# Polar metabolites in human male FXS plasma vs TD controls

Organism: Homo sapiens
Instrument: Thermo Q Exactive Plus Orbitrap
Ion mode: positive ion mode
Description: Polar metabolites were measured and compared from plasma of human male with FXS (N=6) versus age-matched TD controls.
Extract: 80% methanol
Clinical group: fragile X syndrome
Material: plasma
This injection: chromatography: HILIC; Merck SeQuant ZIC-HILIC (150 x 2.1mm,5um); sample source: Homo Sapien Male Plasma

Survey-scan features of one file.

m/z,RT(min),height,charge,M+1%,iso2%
116.143,2.35,9.7e4,-,-,-
340.248,2.37,4.4e5,1,25,-
344.227,2.37,4.0e5,-,-,-
271.165,2.37,3.8e5,-,-,-
593.333,2.37,2.6e5,-,-,-
245.186,2.37,1.5e5,-,-,-
234.133,2.37,1.4e5,-,-,-
327.201,2.37,1.2e5,-,-,-
440.276,2.37,1.1e5,-,-,-
805.554,2.37,7.7e4,-,-,-
201.160,2.39,3.4e5,-,-,-
330.263,2.39,3.3e5,-,-,-
300.201,2.39,3.1e5,-,-,-
283.175,2.39,2.7e5,-,-,-
534.315,2.39,1.8e5,-,-,-
388.305,2.39,1.6e5,-,-,-
591.317,2.39,1.5e5,-,-,-
193.133,2.39,1.3e5,-,-,-
313.175,2.39,1.0e5,-,-,-
140.070,2.39,8.3e4,-,-,-
209.117,2.39,8.1e4,-,-,-
244.227,2.39,7.5e4,-,-,-
194.081,2.42,4.7e5,-,-,-
338.232,2.42,3.2e5,-,-,-
476.191,2.42,3.1e5,-,-,-
257.149,2.42,3.1e5,-,-,-
221.169,2.42,3.0e5,-,-,-
386.289,2.42,2.4e5,-,-,-
306.263,2.42,2.4e5,-,-,-
199.108,2.42,2.2e5,-,-,-
299.139,2.42,2.2e5,-,-,-
230.140,2.42,2.1e5,-,-,-
384.274,2.42,1.7e5,-,-,-
220.060,2.42,1.7e5,-,-,-
176.074,2.42,1.6e5,-,-,-
180.102,2.42,1.4e5,-,-,-
197.128,2.42,1.3e5,-,-,-
274.164,2.42,1.2e5,-,-,-
365.206,2.42,1.2e5,-,-,-
815.694,2.42,9.9e4,-,-,-
199.144,2.42,9.6e4,-,-,-
140.107,2.42,7.2e4,-,-,-
158.117,2.42,7.2e4,-,-,-
300.216,2.44,4.5e5,-,-,-
360.274,2.44,3.2e5,-,-,-
358.258,2.44,2.6e5,-,-,-
378.239,2.44,2.5e5,-,-,-
471.196,2.44,2.1e5,-,-,-
174.149,2.44,1.6e5,-,-,-
524.248,2.44,1.6e5,-,-,-
245.149,2.44,1.5e5,-,-,-
601.265,2.44,1.5e5,-,-,-
330.227,2.44,1.4e5,-,-,-
133.086,2.44,9.0e4,-,-,-
304.157,2.44,9.0e4,-,-,-
126.091,2.47,4.9e5,-,-,-
332.242,2.47,4.7e5,1,17,-
125.107,2.47,2.7e5,-,-,-
402.212,2.47,1.9e5,-,-,-
243.134,2.47,1.8e5,-,-,-
796.523,2.47,1.8e5,-,-,-
204.138,2.47,1.8e5,-,-,-
211.180,2.47,1.3e5,-,-,-
71.073,2.47,1.3e5,-,-,-
278.247,2.47,1.0e5,-,-,-
156.102,2.47,7.2e4,-,-,-
186.112,2.47,6.9e4,-,-,-
143.039,2.47,6.7e4,-,-,-
208.133,2.47,6.6e4,-,-,-
104.110,2.49,9.7e4,-,-,-
128.126,2.49,8.6e4,-,-,-
228.123,2.49,6.5e4,-,-,-
212.118,2.51,3.2e5,-,-,-
118.065,2.51,2.2e5,-,-,-
155.118,2.51,1.7e5,-,-,-
114.087,2.51,1.2e5,-,-,-
143.118,2.51,1.2e5,-,-,-
104.104,2.51,9.8e4,-,-,-
824.554,2.51,9.4e4,-,-,-
118.090,2.51,8.2e4,-,-,-
274.201,2.54,1.2e5,-,-,-
333.168,2.54,8.5e4,-,-,-
151.061,2.54,6.8e4,-,-,-
96.081,2.56,1.2e5,-,-,-
630.617,2.56,9.2e4,-,-,-
178.086,2.56,7.9e4,-,-,-
104.111,2.59,1.1e5,-,-,-
249.144,2.59,8.9e4,-,-,-
255.243,2.59,7.9e4,-,-,-
171.138,2.59,5.7e4,-,-,-
196.108,2.59,4.6e4,-,-,-
111.044,2.61,7.3e4,-,-,-
122.077,2.61,6.8e4,-,-,-
204.123,2.61,6.3e4,-,-,-
246.206,2.61,5.9e4,-,-,-
192.138,2.63,3.1e5,-,-,-
798.537,2.63,1.0e5,-,-,-
797.527,2.63,9.5e4,-,-,-
181.026,2.63,8.3e4,-,-,-
152.057,2.63,6.1e4,-,-,-
236.072,2.63,5.4e4,-,-,-
175.086,2.63,4.3e4,-,-,-
172.097,2.66,1.0e5,-,-,-
190.053,2.66,8.7e4,-,-,-
250.987,2.66,8.6e4,-,-,-
118.091,2.66,8.3e4,-,-,-
207.017,2.66,8.2e4,-,-,-
140.070,2.66,6.1e4,-,-,-
106.053,2.66,5.4e4,-,-,-
365.105,2.66,4.8e4,-,-,-
192.102,2.68,7.2e4,-,-,-
116.143,2.68,6.7e4,-,-,-
212.139,2.70,7.4e4,-,-,-
123.066,2.70,6.4e4,-,-,-
316.190,2.70,6.3e4,-,-,-
103.087,2.70,4.8e4,-,-,-
154.086,2.73,1.0e5,-,-,-
206.139,2.73,9.9e4,-,-,-
119.085,2.73,9.2e4,-,-,-
214.099,2.73,8.6e4,-,-,-
193.154,2.73,6.5e4,-,-,-
138.091,2.75,1.9e5,-,-,-
100.080,2.75,1.2e5,-,-,-
133.065,2.75,1.1e5,-,-,-
104.104,2.75,1.1e5,-,-,-
230.149,2.75,1.1e5,-,-,-
604.602,2.75,9.8e4,-,-,-
156.077,2.75,8.1e4,-,-,-
166.032,2.75,6.5e4,-,-,-
212.105,2.75,6.3e4,-,-,-
175.098,2.75,6.0e4,-,-,-
663.453,2.75,4.5e4,-,-,-
119.118,2.78,6.7e4,-,-,-
548.539,2.78,5.0e4,-,-,-
786.655,2.78,4.5e4,-,-,-
89.060,2.80,1.4e5,-,-,-
546.487,2.80,1.1e5,-,-,-
269.100,2.80,7.7e4,-,-,-
223.165,2.80,6.6e4,-,-,-
259.190,2.80,6.0e4,-,-,-
128.090,2.80,5.0e4,-,-,-
101.073,2.82,1.1e5,-,-,-
168.123,2.82,8.7e4,-,-,-
82.066,2.82,7.6e4,-,-,-
186.112,2.82,5.0e4,-,-,-
284.196,2.82,4.5e4,-,-,-
183.113,2.85,2.5e5,-,-,-
152.070,2.85,1.7e5,-,-,-
148.112,2.85,1.1e5,-,-,-
242.284,2.85,9.2e4,-,-,-
261.189,2.85,9.2e4,-,-,-
190.143,2.85,8.5e4,-,-,-
206.154,2.85,7.4e4,-,-,-
122.096,2.85,6.2e4,-,-,-
156.138,2.85,5.6e4,-,-,-
222.123,2.85,4.4e4,-,-,-
150.091,2.85,3.9e4,-,-,-
174.055,2.87,6.3e4,-,-,-
172.133,2.87,5.9e4,-,-,-
152.056,2.87,5.6e4,-,-,-
228.232,2.90,1.4e5,-,-,-
124.076,2.90,1.2e5,-,-,-
284.185,2.90,9.7e4,-,-,-
200.058,2.90,7.1e4,-,-,-
199.096,2.92,5.7e4,-,-,-
196.108,2.92,5.3e4,-,-,-
296.125,2.97,2.3e5,-,-,-
181.061,2.97,1.6e5,-,-,-
122.085,2.97,7.5e4,-,-,-
333.168,2.97,6.0e4,-,-,-
105.034,2.99,1.6e5,-,-,-
134.096,2.99,1.4e5,-,-,-
171.185,2.99,1.4e5,-,-,-
178.116,3.02,1.8e5,-,-,-
272.185,3.02,1.5e5,-,-,-
147.076,3.02,1.1e5,-,-,-
118.091,3.02,9.6e4,-,-,-
207.017,3.02,8.2e4,-,-,-
178.072,3.02,6.6e4,-,-,-
248.111,3.02,4.7e4,-,-,-
84.045,3.04,3.9e5,-,-,-
165.066,3.04,9.6e4,-,-,-
304.077,3.04,6.3e4,-,-,-
586.273,3.04,6.2e4,-,-,-
239.248,3.04,5.5e4,-,-,-
100.040,3.04,4.2e4,-,-,-
106.053,3.06,6.7e4,-,-,-
87.044,3.06,4.0e4,-,-,-
179.092,3.06,3.9e4,-,-,-
190.050,3.09,3.6e5,-,-,-
118.123,3.09,1.1e5,-,-,-
119.086,3.09,1.1e5,-,-,-
182.084,3.09,8.0e4,-,-,-
259.190,3.09,6.5e4,-,-,-
137.107,3.09,5.6e4,-,-,-
335.130,3.09,5.3e4,-,-,-
143.039,3.09,4.9e4,-,-,-
129.055,3.09,4.7e4,-,-,-
178.114,3.11,2.0e5,-,-,-
180.065,3.11,1.5e5,-,-,-
386.191,3.11,9.6e4,-,-,-
122.086,3.11,7.0e4,-,-,-
205.097,3.11,4.8e4,-,-,-
798.537,3.11,4.6e4,-,-,-
129.066,3.14,3.1e5,-,-,-
150.128,3.14,1.7e5,-,-,-
379.193,3.14,1.7e5,-,-,-
176.118,3.14,7.5e4,-,-,-
219.112,3.14,7.4e4,-,-,-
388.341,3.14,4.2e4,-,-,-
310.175,3.16,1.7e5,-,-,-
119.060,3.16,5.9e4,-,-,-
220.108,3.16,5.9e4,-,-,-
177.095,3.18,6.9e4,-,-,-
247.107,3.21,2.5e5,1,20,-
235.118,3.21,1.1e5,-,-,-
108.081,3.21,8.9e4,-,-,-
212.139,3.21,8.3e4,-,-,-
266.115,3.21,8.0e4,-,-,-
171.138,3.21,6.1e4,-,-,-
277.094,3.21,4.5e4,-,-,-
303.074,3.23,3.9e5,-,-,-
248.091,3.23,3.4e5,-,-,-
288.103,3.23,2.6e5,-,-,-
108.045,3.23,1.9e5,-,-,-
231.134,3.23,1.5e5,-,-,-
368.424,3.23,1.1e5,-,-,-
163.086,3.23,1.0e5,-,-,-
163.112,3.23,8.8e4,-,-,-
97.040,3.23,7.6e4,-,-,-
178.108,3.23,7.0e4,-,-,-
339.373,3.23,6.5e4,-,-,-
310.114,3.23,6.0e4,-,-,-
292.157,3.23,5.6e4,-,-,-
139.098,3.23,5.6e4,-,-,-
227.139,3.23,5.4e4,-,-,-
193.108,3.23,5.0e4,-,-,-
168.149,3.23,4.9e4,-,-,-
547.491,3.23,4.2e4,-,-,-
175.048,3.26,3.4e5,-,-,-
190.086,3.26,2.1e5,-,-,-
153.058,3.26,8.8e4,-,-,-
205.064,3.26,6.7e4,-,-,-
204.123,3.26,6.5e4,-,-,-
167.101,3.26,5.5e4,-,-,-
239.106,3.28,4.9e5,-,-,-
304.211,3.28,4.1e5,1,16,-
174.112,3.28,1.0e5,-,-,-
204.087,3.28,1.0e5,-,-,-
282.119,3.28,9.5e4,-,-,-
170.060,3.28,8.0e4,-,-,-
103.087,3.28,6.9e4,-,-,-
172.133,3.28,5.5e4,-,-,-
117.066,3.28,5.3e4,-,-,-
200.092,3.28,5.0e4,-,-,-
152.057,3.28,4.9e4,-,-,-
178.199,3.28,4.8e4,-,-,-
130.065,3.30,1.9e5,-,-,-
195.122,3.30,1.2e5,-,-,-
173.078,3.30,7.8e4,-,-,-
203.139,3.30,7.2e4,-,-,-
154.072,3.30,7.0e4,-,-,-
178.144,3.30,6.9e4,-,-,-
261.088,3.30,6.6e4,-,-,-
186.112,3.30,5.2e4,-,-,-
167.092,3.33,3.4e5,-,-,-
150.058,3.33,2.2e5,-,-,-
228.097,3.33,1.6e5,-,-,-
177.138,3.33,1.1e5,-,-,-
89.071,3.33,8.4e4,-,-,-
405.199,3.33,8.1e4,-,-,-
208.023,3.33,5.8e4,-,-,-
184.144,3.33,4.7e4,-,-,-
150.077,3.35,2.3e5,-,-,-
148.042,3.35,2.3e5,-,-,-
170.117,3.35,1.6e5,-,-,-
213.159,3.35,8.4e4,-,-,-
200.237,3.35,7.4e4,-,-,-
84.056,3.35,5.3e4,-,-,-
333.168,3.35,4.9e4,-,-,-
124.112,3.35,4.8e4,-,-,-
178.131,3.38,2.2e5,-,-,-
154.063,3.38,2.0e5,-,-,-
105.074,3.38,1.0e5,-,-,-
255.243,3.38,9.6e4,-,-,-
151.097,3.38,9.5e4,-,-,-
161.096,3.38,9.2e4,-,-,-
255.155,3.38,7.4e4,-,-,-
94.930,3.38,6.0e4,-,-,-
250.093,3.40,4.0e5,-,-,-
178.116,3.40,2.6e5,-,-,-
160.097,3.40,2.6e5,-,-,-
169.097,3.40,1.9e5,-,-,-
179.119,3.40,1.9e5,-,-,-
194.092,3.40,1.5e5,-,-,-
235.080,3.40,1.1e5,-,-,-
141.121,3.40,9.5e4,-,-,-
115.050,3.40,8.0e4,-,-,-
161.092,3.40,6.7e4,-,-,-
236.072,3.40,6.0e4,-,-,-
230.102,3.40,5.5e4,-,-,-
150.091,3.40,5.1e4,-,-,-
159.149,3.40,4.2e4,-,-,-
258.170,3.42,3.2e5,-,-,-
119.049,3.42,2.7e5,-,-,-
220.133,3.42,1.2e5,-,-,-
142.123,3.42,8.4e4,-,-,-
118.090,3.42,7.9e4,-,-,-
209.128,3.42,6.7e4,-,-,-
119.060,3.42,6.7e4,-,-,-
179.092,3.42,5.0e4,-,-,-
127.050,3.45,2.1e5,-,-,-
196.133,3.45,1.6e5,-,-,-
210.196,3.45,1.1e5,-,-,-
190.097,3.45,8.8e4,-,-,-
208.133,3.45,7.0e4,-,-,-
221.092,3.45,6.3e4,-,-,-
101.079,3.45,6.1e4,-,-,-
182.081,3.45,5.7e4,-,-,-
200.058,3.45,5.5e4,-,-,-
228.134,3.45,5.0e4,-,-,-
185.092,3.47,1.7e5,-,-,-
188.092,3.47,1.2e5,-,-,-
160.075,3.47,1.2e5,-,-,-
270.315,3.47,8.8e4,-,-,-
208.108,3.47,8.2e4,-,-,-
130.097,3.47,7.5e4,-,-,-
285.071,3.47,6.3e4,-,-,-
251.054,3.47,5.9e4,-,-,-
132.081,3.47,5.1e4,-,-,-
158.129,3.49,2.3e5,-,-,-
153.102,3.49,1.1e5,-,-,-
223.096,3.49,9.3e4,-,-,-
178.138,3.49,6.9e4,-,-,-
239.248,3.49,6.2e4,-,-,-
212.084,3.49,5.8e4,-,-,-
178.046,3.49,5.4e4,-,-,-
184.097,3.49,5.4e4,-,-,-
174.149,3.49,5.0e4,-,-,-
277.094,3.49,5.0e4,-,-,-
160.901,3.52,6.2e4,-,-,-
266.138,3.52,5.7e4,-,-,-
290.159,3.52,5.2e4,-,-,-
139.098,3.52,4.6e4,-,-,-
181.086,3.54,1.5e5,-,-,-
179.119,3.54,1.4e5,-,-,-
169.133,3.54,7.3e4,-,-,-
295.201,3.54,6.4e4,-,-,-
91.095,3.54,4.9e4,-,-,-
181.061,3.57,1.3e5,-,-,-
196.080,3.57,7.1e4,-,-,-
223.165,3.57,5.7e4,-,-,-
343.306,3.59,5.8e4,-,-,-
160.062,3.59,5.1e4,-,-,-
139.050,3.61,3.7e5,-,-,-
195.076,3.61,9.1e4,-,-,-
121.040,3.64,4.9e5,-,-,-
106.086,3.64,3.4e5,-,-,-
128.082,3.64,3.3e5,-,-,-
244.154,3.64,2.1e5,-,-,-
189.026,3.64,1.0e5,-,-,-
120.044,3.64,9.7e4,-,-,-
89.108,3.64,8.7e4,-,-,-
149.128,3.64,8.2e4,-,-,-
188.128,3.64,5.7e4,-,-,-
142.086,3.66,4.9e5,-,-,-
134.081,3.66,4.6e5,-,-,-
259.079,3.66,1.7e5,-,-,-
112.039,3.66,7.5e4,-,-,-
129.055,3.66,5.4e4,-,-,-
123.067,3.66,4.8e4,-,-,-
191.081,3.69,1.1e5,-,-,-
179.081,3.69,7.0e4,-,-,-
122.096,3.69,5.8e4,-,-,-
236.035,3.71,9.1e4,-,-,-
104.037,3.71,5.6e4,-,-,-
84.056,3.71,4.5e4,-,-,-
271.074,3.73,8.8e4,-,-,-
178.108,3.73,8.0e4,-,-,-
119.060,3.73,4.8e4,-,-,-
196.097,3.73,4.5e4,-,-,-
223.065,3.73,4.2e4,-,-,-
206.117,3.76,1.5e5,-,-,-
215.102,3.76,9.8e4,-,-,-
286.103,3.76,7.6e4,-,-,-
119.085,3.76,7.5e4,-,-,-
178.072,3.76,6.9e4,-,-,-
186.076,3.76,5.7e4,-,-,-
138.091,3.76,4.6e4,-,-,-
207.087,3.76,4.5e4,-,-,-
184.144,3.76,4.5e4,-,-,-
201.123,3.78,2.1e5,-,-,-
383.217,3.78,1.1e5,-,-,-
114.128,3.78,1.0e5,-,-,-
220.064,3.78,7.3e4,-,-,-
175.086,3.78,6.5e4,-,-,-
133.101,3.78,3.9e4,-,-,-
277.061,3.81,2.0e5,-,-,-
137.046,3.81,1.2e5,-,-,-
118.091,3.81,9.3e4,-,-,-
